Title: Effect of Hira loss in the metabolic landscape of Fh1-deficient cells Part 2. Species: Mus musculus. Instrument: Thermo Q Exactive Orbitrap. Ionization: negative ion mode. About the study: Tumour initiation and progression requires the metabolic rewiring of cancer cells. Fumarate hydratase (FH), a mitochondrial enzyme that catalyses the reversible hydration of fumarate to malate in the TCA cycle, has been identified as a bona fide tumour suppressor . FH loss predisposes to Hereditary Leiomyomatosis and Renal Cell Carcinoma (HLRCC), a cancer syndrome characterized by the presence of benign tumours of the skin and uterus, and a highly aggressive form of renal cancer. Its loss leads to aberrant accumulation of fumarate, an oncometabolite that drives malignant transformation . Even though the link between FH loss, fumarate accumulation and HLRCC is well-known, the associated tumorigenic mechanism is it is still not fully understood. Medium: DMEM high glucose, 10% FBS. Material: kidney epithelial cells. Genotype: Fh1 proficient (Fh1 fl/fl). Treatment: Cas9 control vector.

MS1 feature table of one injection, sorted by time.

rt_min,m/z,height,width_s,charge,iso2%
0.14,84.009,4.0e5,10,-,-
0.21,96.970,5.1e5,10,-,-
0.31,134.061,2.5e5,6,-,-
0.36,84.009,4.2e5,10,-,-
0.36,100.986,2.8e5,61,-,-
0.42,103.999,4.1e5,18,-,-
0.44,84.009,3.9e5,10,-,-
0.46,134.061,2.5e5,8,-,-
0.61,94.981,8.4e5,11,-,-
0.65,102.065,4.3e5,10,-,-
0.68,138.020,8.1e5,18,-,-
0.76,103.999,4.2e5,9,-,-
0.78,116.929,2.9e5,17,-,-
0.78,172.958,1.2e5,64,-,-
0.91,85.030,5.8e5,76,-,-
0.95,94.981,8.7e5,23,-,-
1.08,94.981,8.8e5,9,-,-
1.10,310.130,7.6e4,4,-,-
1.14,840.578,1.8e5,12,1,-
1.16,835.535,9.6e5,9,-,-
1.16,833.521,8.1e5,9,-,-
1.16,810.531,7.4e5,10,1,-
1.16,819.519,7.3e5,9,1,-
1.16,795.519,7.2e5,10,1,-
1.16,857.520,7.2e5,9,1,-
1.16,465.305,6.6e5,9,1,-
1.16,758.499,6.2e5,10,1,-
1.16,799.550,4.7e5,11,1,25
1.16,808.514,4.3e5,9,1,-
1.16,821.534,4.3e5,7,1,-
1.16,793.504,3.6e5,7,1,-
1.16,784.515,3.5e5,10,1,-
1.16,719.489,3.1e5,9,-,-
1.16,807.504,2.8e5,12,-,-
1.16,817.504,2.4e5,9,-,-
1.16,823.548,2.3e5,9,1,-
1.16,767.489,2.0e5,10,1,-
1.16,791.489,2.0e5,7,-,-
1.16,806.499,1.7e5,11,-,-
1.16,831.505,1.6e5,11,-,-
1.16,782.500,1.5e5,7,-,-
1.16,873.552,1.3e5,9,-,-
1.16,881.521,1.3e5,6,-,-
1.16,741.473,1.2e5,10,-,-
1.16,825.563,1.0e5,6,-,-
1.16,845.533,9.0e4,9,-,-
1.16,871.535,8.1e4,9,-,-
1.19,772.527,9.1e5,14,-,-
1.19,732.483,7.2e5,10,1,-
1.19,769.504,6.8e5,10,1,-
1.19,489.278,5.6e5,10,1,-
1.19,743.489,4.9e5,9,1,-
1.19,738.509,4.5e5,15,1,-
1.19,720.498,4.0e5,16,1,-
1.19,717.473,2.4e5,9,1,-
1.19,832.513,1.6e5,6,-,-
1.19,698.515,1.6e5,15,-,-
1.19,843.519,1.5e5,6,-,-
1.19,441.204,1.4e5,7,-,-
1.19,855.504,1.1e5,11,-,-
1.19,463.266,1.1e5,5,-,-
1.21,828.578,6.6e5,19,1,-
1.21,724.530,6.4e5,19,1,-
1.21,767.543,4.7e5,11,-,-
1.21,740.526,3.5e5,15,-,-
1.21,768.557,2.6e5,20,-,-
1.21,536.506,2.4e5,14,1,-
1.21,367.359,2.1e5,11,-,-
1.21,736.492,2.0e5,20,-,-
1.21,671.418,1.7e5,12,-,-
1.21,686.478,1.6e5,18,-,-
1.21,587.385,1.5e5,9,-,-
1.21,669.402,1.1e5,9,-,-
1.21,643.435,1.1e5,15,-,-
1.21,617.421,8.4e4,6,-,-
1.21,805.489,7.9e4,9,-,-
1.23,750.547,9.5e5,20,1,-
1.23,866.557,6.6e5,16,1,-
1.23,872.604,5.9e5,19,1,-
1.23,854.593,5.5e5,20,1,-
1.23,832.572,4.2e5,18,1,-
1.23,365.343,4.0e5,12,-,-
1.23,852.577,3.9e5,16,1,-
1.23,826.562,3.8e5,18,1,-
1.23,894.589,3.3e5,18,-,-
1.23,856.608,3.0e5,19,1,30
1.23,645.451,2.9e5,16,-,-
1.23,892.573,2.8e5,16,1,-
1.23,433.141,2.7e5,12,1,-
1.23,653.407,2.7e5,12,-,-
1.23,726.546,2.6e5,21,1,-
1.23,688.494,2.3e5,20,1,-
1.23,834.586,2.3e5,19,1,-
1.23,673.482,2.2e5,18,1,-
1.23,896.604,2.2e5,19,-,-
1.23,313.079,1.8e5,14,-,-
1.23,311.296,1.7e5,9,-,-
1.23,880.609,1.6e5,12,1,-
1.23,687.413,1.5e5,7,-,-
1.23,712.494,1.3e5,10,-,-
1.23,355.286,1.3e5,14,-,-
1.23,898.617,1.2e5,14,-,-
1.23,815.529,1.2e5,19,-,-
1.23,860.601,1.2e5,7,-,-
1.23,850.563,1.1e5,12,-,-
1.23,409.312,1.1e5,5,-,-
1.23,635.490,9.2e4,7,-,-
1.23,644.600,8.7e4,5,-,-
1.23,745.558,8.3e4,10,-,-
1.23,90.955,7.9e4,9,-,-
1.25,806.593,9.1e5,21,1,13
1.25,599.360,6.8e5,14,1,-
1.25,779.566,5.2e5,20,-,-
1.25,714.510,5.1e5,18,1,-
1.25,742.541,4.7e5,19,1,-
1.25,273.128,4.6e5,11,2,-
1.25,840.541,4.4e5,16,1,-
1.25,802.562,3.7e5,20,1,-
1.25,577.357,3.3e5,14,1,-
1.25,804.541,3.3e5,20,1,-
1.25,534.490,3.2e5,12,1,-
1.25,698.559,2.7e5,16,1,-
1.25,339.200,2.6e5,15,-,-
1.25,339.327,2.1e5,14,-,-
1.25,700.530,1.9e5,18,-,-
1.25,696.499,1.2e5,10,-,-
1.25,465.289,1.2e5,11,-,-
1.25,728.560,1.1e5,11,-,-
1.25,88.064,1.0e5,11,-,-
1.25,88.062,8.0e4,9,-,-
1.27,776.550,6.2e5,19,1,-
1.27,806.556,5.7e5,20,1,18
1.27,311.100,4.3e5,12,-,-
1.27,509.289,3.3e5,16,-,-
1.27,716.525,3.0e5,20,1,-
1.27,309.280,2.7e5,12,-,-
1.27,832.608,2.7e5,19,1,-
1.27,671.468,2.5e5,18,-,-
1.27,878.593,1.6e5,12,-,-
1.27,789.515,1.6e5,9,-,-
1.27,699.497,1.5e5,16,-,-
1.27,830.556,1.4e5,12,-,-
1.27,90.953,8.4e4,11,-,-
1.29,325.185,5.9e5,12,1,-
1.29,830.593,4.7e5,20,1,-
1.29,778.525,4.0e5,14,1,-
1.29,305.249,3.2e5,15,-,-
1.29,735.532,2.5e5,15,1,-
1.29,814.525,2.3e5,19,-,-
1.29,303.233,1.9e5,14,-,-
1.29,744.553,1.5e5,20,-,-
1.29,307.265,1.5e5,16,-,-
1.29,313.105,1.4e5,9,-,-
1.29,769.560,1.3e5,19,-,-
1.29,329.249,1.2e5,10,-,-
1.31,241.218,4.7e5,11,-,-
1.31,269.249,4.4e5,12,-,-
1.31,279.233,3.5e5,15,-,-
1.31,344.245,3.3e5,13,-,-
1.31,297.153,2.9e5,10,-,-
1.31,297.244,2.7e5,13,-,-
1.31,415.344,2.3e5,16,-,-
1.31,267.233,1.5e5,18,-,-
1.31,507.275,1.4e5,6,-,-
1.31,372.161,1.4e5,19,-,-
1.31,248.080,1.3e5,10,-,-
1.31,616.472,1.2e5,15,-,-
1.31,796.558,1.1e5,12,-,-
1.31,93.019,1.1e5,9,-,-
1.31,353.200,1.1e5,15,-,-
1.33,269.132,8.1e5,9,1,-
1.33,341.306,7.6e5,18,1,-
1.33,342.229,6.7e5,13,1,-
1.33,258.153,2.5e5,9,-,-
1.33,788.513,2.5e5,10,-,-
1.33,271.228,2.2e5,14,-,-
1.33,231.175,2.0e5,9,-,-
1.33,269.212,2.0e5,10,-,-
1.33,239.129,1.9e5,20,-,-
1.33,307.156,1.9e5,9,-,-
1.33,379.156,1.7e5,10,-,-
1.33,676.889,1.5e5,10,-,-
1.33,360.240,1.4e5,9,-,-
1.33,741.529,1.2e5,18,-,-
1.33,897.607,1.2e5,14,-,-
1.33,858.588,1.2e5,10,-,-
1.33,312.076,1.2e5,5,-,-
1.33,311.223,1.1e5,10,-,-
1.33,195.139,1.1e5,14,-,-
1.35,244.138,8.4e5,9,1,-
1.35,236.106,7.2e5,9,-,-
1.35,221.155,6.8e5,11,-,-
1.35,404.151,5.3e5,15,1,-
1.35,761.547,4.9e5,20,1,-
1.35,389.328,4.2e5,16,1,-
1.35,291.161,4.0e5,10,-,-
1.35,279.160,2.9e5,10,-,-
1.35,247.170,2.8e5,13,-,-
1.35,358.224,2.7e5,10,-,-
1.35,343.322,2.3e5,18,-,-
